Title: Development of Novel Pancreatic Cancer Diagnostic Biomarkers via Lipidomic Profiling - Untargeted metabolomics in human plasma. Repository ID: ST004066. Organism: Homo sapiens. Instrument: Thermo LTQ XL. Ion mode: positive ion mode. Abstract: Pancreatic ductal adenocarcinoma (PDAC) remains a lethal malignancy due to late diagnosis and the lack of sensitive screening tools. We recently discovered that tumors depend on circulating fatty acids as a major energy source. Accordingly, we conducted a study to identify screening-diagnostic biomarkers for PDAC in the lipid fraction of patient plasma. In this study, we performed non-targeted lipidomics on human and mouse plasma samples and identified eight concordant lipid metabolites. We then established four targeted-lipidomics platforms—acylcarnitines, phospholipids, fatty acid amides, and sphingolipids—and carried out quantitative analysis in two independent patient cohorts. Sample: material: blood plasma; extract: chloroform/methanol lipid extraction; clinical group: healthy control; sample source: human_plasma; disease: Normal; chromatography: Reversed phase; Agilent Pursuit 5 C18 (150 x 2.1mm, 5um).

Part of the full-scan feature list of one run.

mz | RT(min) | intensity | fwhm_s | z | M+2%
199.168 | 0.67 | 3.4e5 | 10 | - | -
152.946 | 0.80 | 3.3e5 | 5 | - | -
195.035 | 0.89 | 3.5e5 | 4 | - | -
191.022 | 0.91 | 3.6e5 | 9 | - | -
121.124 | 0.94 | 4.8e5 | 8 | - | -
79.075 | 1.00 | 5.8e6 | 20 | - | -
115.223 | 1.00 | 1.1e6 | 5 | - | -
93.330 | 1.00 | 6.4e5 | 3 | - | -
77.132 | 1.01 | 4.7e5 | 3 | - | -
121.121 | 1.02 | 5.1e7 | 27 | - | -
121.121 | 1.06 | 4.8e7 | 4 | - | -
145.829 | 1.07 | 7.7e5 | 6 | - | -
138.906 | 1.07 | 9.8e5 | 2 | - | -
162.112 | 1.09 | 1.2e6 | 3 | - | -
80.947 | 1.10 | 1.8e6 | 4 | - | -
203.051 | 1.15 | 9.6e6 | 10 | - | -
219.025 | 1.15 | 3.0e6 | 11 | - | -
281.171 | 1.15 | 2.6e6 | 17 | - | -
83.046 | 1.16 | 1.3e7 | 12 | - | -
90.976 | 1.16 | 4.4e6 | 11 | - | -
118.086 | 1.16 | 3.7e6 | 12 | - | -
140.067 | 1.16 | 2.1e6 | 7 | - | -
116.070 | 1.16 | 1.8e6 | 9 | - | -
114.065 | 1.16 | 1.3e6 | 6 | - | -
115.036 | 1.16 | 1.2e6 | 6 | - | -
157.083 | 1.17 | 1.7e6 | 17 | - | -
217.104 | 1.18 | 2.0e6 | 6 | - | -
106.950 | 1.21 | 1.2e6 | 5 | - | -
158.963 | 1.23 | 3.5e6 | 10 | - | -
226.950 | 1.24 | 3.2e6 | 9 | - | -
242.924 | 1.24 | 1.4e6 | 6 | - | -
132.101 | 1.28 | 5.4e6 | 16 | - | -
166.085 | 1.28 | 2.3e6 | 15 | - | -
245.135 | 1.33 | 1.4e6 | 2 | - | -
145.016 | 1.38 | 1.8e6 | 10 | - | -
205.074 | 1.41 | 2.0e6 | 83 | - | -
322.178 | 1.43 | 4.3e7 | 6 | 1 | -
308.163 | 1.44 | 1.7e7 | 7 | 1 | -
229.140 | 1.46 | 3.3e6 | 5 | - | -
207.158 | 1.46 | 3.2e6 | 5 | - | -
359.203 | 1.49 | 1.5e6 | 3 | - | -
391.228 | 1.50 | 1.2e6 | 2 | - | -
278.189 | 1.59 | 1.0e6 | 5 | - | -
121.122 | 1.60 | 4.3e7 | 21 | - | -
103.111 | 1.60 | 2.0e7 | 43 | 1 | -
405.244 | 1.61 | 9.7e5 | 3 | - | -
398.239 | 1.66 | 8.1e6 | 19 | 1 | -
376.257 | 1.69 | 3.0e7 | 9 | 1 | -
61.064 | 1.69 | 1.3e7 | 122 | - | -
83.046 | 1.69 | 7.1e5 | 5 | - | -
393.284 | 1.72 | 2.0e7 | 17 | 1 | -
121.122 | 1.77 | 4.5e7 | 30 | 1 | -
292.205 | 1.77 | 8.6e6 | 9 | 1 | -
79.075 | 1.77 | 4.6e6 | 165 | - | -
278.189 | 1.83 | 2.3e6 | 8 | - | -
286.142 | 1.93 | 2.7e6 | 7 | - | -
145.016 | 1.93 | 1.3e6 | 81 | - | -
62.067 | 1.94 | 5.9e5 | 54 | - | -
135.101 | 1.96 | 1.1e6 | 144 | - | -
185.116 | 1.98 | 4.0e5 | 34 | - | -
83.046 | 2.00 | 7.1e5 | 60 | - | -
189.096 | 2.09 | 4.4e5 | 24 | - | -
316.247 | 2.10 | 4.5e5 | 6 | - | -
392.252 | 2.13 | 6.5e5 | 7 | - | -
409.279 | 2.13 | 4.7e5 | 4 | - | -
195.035 | 2.14 | 4.4e5 | 25 | - | -
239.160 | 2.19 | 4.1e5 | 5 | - | -
103.111 | 2.21 | 2.1e7 | 124 | - | -
199.168 | 2.24 | 5.8e5 | 35 | - | -
191.178 | 2.36 | 3.9e5 | 5 | - | -
244.226 | 2.36 | 5.6e5 | 9 | - | -
249.181 | 2.37 | 5.8e5 | 10 | - | -
157.083 | 2.44 | 6.9e5 | 56 | - | -
219.194 | 2.52 | 9.4e5 | 6 | - | -
241.176 | 2.52 | 8.5e5 | 5 | - | -
236.221 | 2.52 | 4.7e5 | 4 | - | -
245.174 | 2.52 | 4.5e5 | 3 | - | -
189.096 | 2.52 | 3.9e5 | 10 | - | -
195.035 | 2.52 | 3.8e5 | 13 | - | -
199.168 | 2.56 | 3.4e5 | 3 | - | -
235.168 | 2.62 | 4.3e5 | 2 | - | -
274.273 | 2.69 | 6.2e5 | 7 | - | -
121.121 | 2.84 | 4.5e7 | 37 | - | -
281.171 | 2.84 | 6.6e6 | 7 | 1 | -
260.192 | 2.84 | 2.4e6 | 8 | - | -
313.142 | 2.84 | 1.5e6 | 5 | - | -
259.189 | 2.88 | 1.7e7 | 8 | - | -
276.215 | 2.88 | 1.7e6 | 7 | - | -
185.116 | 2.88 | 1.3e6 | 7 | - | -
288.288 | 2.88 | 3.6e6 | 10 | - | -
205.083 | 2.92 | 1.9e6 | 6 | - | -
279.158 | 2.92 | 6.3e6 | 6 | 1 | -
301.140 | 2.92 | 3.2e6 | 5 | - | -
149.022 | 2.92 | 9.1e5 | 4 | - | -
205.074 | 2.92 | 8.7e5 | 17 | - | -
290.283 | 2.92 | 8.2e5 | 6 | - | -
145.016 | 2.94 | 7.5e5 | 16 | - | -
200.200 | 3.04 | 6.8e5 | 4 | - | -
393.310 | 3.05 | 2.8e7 | 6 | 1 | 3
415.291 | 3.05 | 2.1e6 | 6 | 1 | -
288.288 | 3.17 | 2.6e6 | 6 | - | -
290.283 | 3.20 | 3.5e6 | 9 | - | -
273.205 | 3.20 | 6.9e5 | 2 | - | -
199.168 | 3.25 | 1.6e7 | 4 | 1 | -
287.220 | 3.25 | 1.4e7 | 4 | 1 | -
304.247 | 3.25 | 1.0e7 | 4 | 1 | -
309.202 | 3.25 | 8.7e6 | 5 | 1 | -
111.116 | 3.25 | 3.4e6 | 5 | - | -
121.122 | 3.30 | 3.3e7 | 14 | - | -
260.192 | 3.30 | 5.9e5 | 39 | - | -
247.225 | 3.32 | 8.3e5 | 4 | - | -
205.074 | 3.32 | 6.0e5 | 15 | - | -
157.083 | 3.32 | 4.1e5 | 10 | - | -
329.257 | 3.36 | 7.5e5 | 4 | - | -
490.288 | 3.45 | 5.0e5 | 4 | - | -
468.306 | 3.46 | 1.8e6 | 5 | 1 | -
542.321 | 3.49 | 8.8e5 | 5 | - | -
285.241 | 3.50 | 5.5e5 | 4 | - | -
518.321 | 3.51 | 6.0e5 | 4 | - | -
309.202 | 3.51 | 5.1e5 | 3 | - | -
185.116 | 3.52 | 3.4e5 | 14 | - | -
121.121 | 3.56 | 3.2e7 | 50 | - | -
195.035 | 3.56 | 4.1e5 | 22 | - | -
316.319 | 3.57 | 6.7e5 | 17 | - | -
494.321 | 3.59 | 2.7e6 | 5 | 1 | -
516.303 | 3.59 | 7.0e5 | 5 | - | -
228.231 | 3.66 | 1.1e6 | 4 | - | -
568.337 | 3.71 | 9.0e5 | 4 | - | -
566.319 | 3.71 | 3.3e5 | 2 | - | -
544.337 | 3.72 | 2.9e6 | 5 | 1 | -
482.322 | 3.72 | 4.1e5 | 3 | - | -
520.337 | 3.77 | 9.5e6 | 6 | 1 | 4
200.200 | 3.77 | 1.1e6 | 5 | - | -
542.319 | 3.80 | 8.5e5 | 8 | - | -
478.290 | 3.81 | 4.7e5 | 2 | - | -
281.171 | 3.85 | 4.4e5 | 7 | - | -
195.035 | 3.85 | 3.8e5 | 22 | - | -
199.168 | 3.85 | 3.2e5 | 11 | - | -
315.251 | 3.89 | 4.6e5 | 2 | - | -
316.319 | 3.89 | 9.0e5 | 10 | - | -
275.256 | 3.89 | 3.2e5 | 2 | - | -
546.352 | 3.90 | 6.9e5 | 4 | - | -
519.322 | 3.94 | 3.3e5 | 6 | - | -
496.337 | 3.97 | 3.0e7 | 6 | 1 | 4
518.319 | 3.98 | 1.3e6 | 13 | - | -
313.272 | 4.02 | 3.3e5 | 3 | - | -
242.246 | 4.04 | 5.8e5 | 4 | - | -
522.352 | 4.06 | 1.0e7 | 6 | 1 | 5
544.335 | 4.09 | 1.1e6 | 6 | - | -
214.252 | 4.13 | 8.5e5 | 8 | - | -
480.342 | 4.14 | 2.6e6 | 3 | 1 | -
365.301 | 4.14 | 9.4e5 | 9 | - | -
281.171 | 4.14 | 4.8e5 | 8 | - | -
278.244 | 4.16 | 1.1e6 | 3 | - | -
256.262 | 4.17 | 8.3e6 | 4 | 1 | -
510.353 | 4.19 | 1.8e6 | 8 | - | -
325.308 | 4.22 | 2.2e6 | 14 | - | -
343.319 | 4.22 | 1.3e6 | 14 | - | -
331.282 | 4.22 | 5.8e5 | 4 | - | -
482.358 | 4.24 | 3.9e6 | 3 | 1 | -
353.265 | 4.24 | 1.4e6 | 15 | - | -
282.277 | 4.25 | 6.2e6 | 4 | 1 | -
269.225 | 4.25 | 1.6e6 | 4 | - | -
304.260 | 4.25 | 9.1e5 | 2 | - | -
228.231 | 4.28 | 1.8e7 | 5 | 1 | -
346.272 | 4.29 | 1.5e6 | 4 | - | -
508.374 | 4.31 | 1.3e6 | 5 | - | -
230.247 | 4.34 | 2.0e6 | 9 | - | -
242.247 | 4.34 | 1.2e6 | 2 | - | -
316.319 | 4.34 | 9.5e5 | 4 | - | -
348.309 | 4.34 | 6.5e5 | 3 | - | -
104.114 | 4.34 | 6.2e5 | 19 | - | -
135.101 | 4.34 | 5.9e5 | 20 | - | -
283.273 | 4.35 | 2.1e6 | 3 | - | -
281.171 | 4.35 | 5.0e5 | 5 | - | -
546.350 | 4.38 | 5.6e6 | 3 | 1 | -
524.368 | 4.40 | 1.1e7 | 7 | 1 | 4
318.314 | 4.48 | 7.7e5 | 8 | - | -
242.247 | 4.50 | 5.6e6 | 4 | 1 | -
316.319 | 4.50 | 1.2e6 | 9 | - | -
281.171 | 4.52 | 4.5e5 | 8 | - | -
195.035 | 4.52 | 4.1e5 | 14 | - | -
292.259 | 4.52 | 6.6e5 | 2 | - | -
270.278 | 4.53 | 9.8e6 | 4 | 1 | -
334.308 | 4.56 | 6.5e5 | 3 | - | -
306.275 | 4.61 | 1.1e7 | 2 | 1 | -
284.293 | 4.62 | 1.0e7 | 3 | 1 | -
413.264 | 4.63 | 8.9e6 | 5 | 1 | -
391.282 | 4.65 | 2.1e7 | 5 | 1 | -
279.158 | 4.65 | 8.9e5 | 2 | - | -
332.291 | 4.69 | 1.1e7 | 3 | 1 | -
473.316 | 4.69 | 1.7e6 | 3 | - | -
310.309 | 4.69 | 1.9e7 | 3 | 1 | -
371.314 | 4.69 | 4.3e6 | 3 | - | -
381.296 | 4.69 | 4.3e6 | 4 | - | -
510.390 | 4.69 | 1.3e6 | 2 | - | -
393.296 | 4.69 | 1.3e6 | 2 | - | -
376.340 | 4.70 | 2.1e6 | 3 | - | -
359.314 | 4.70 | 1.3e6 | 2 | - | -
312.325 | 4.72 | 3.1e6 | 4 | - | -
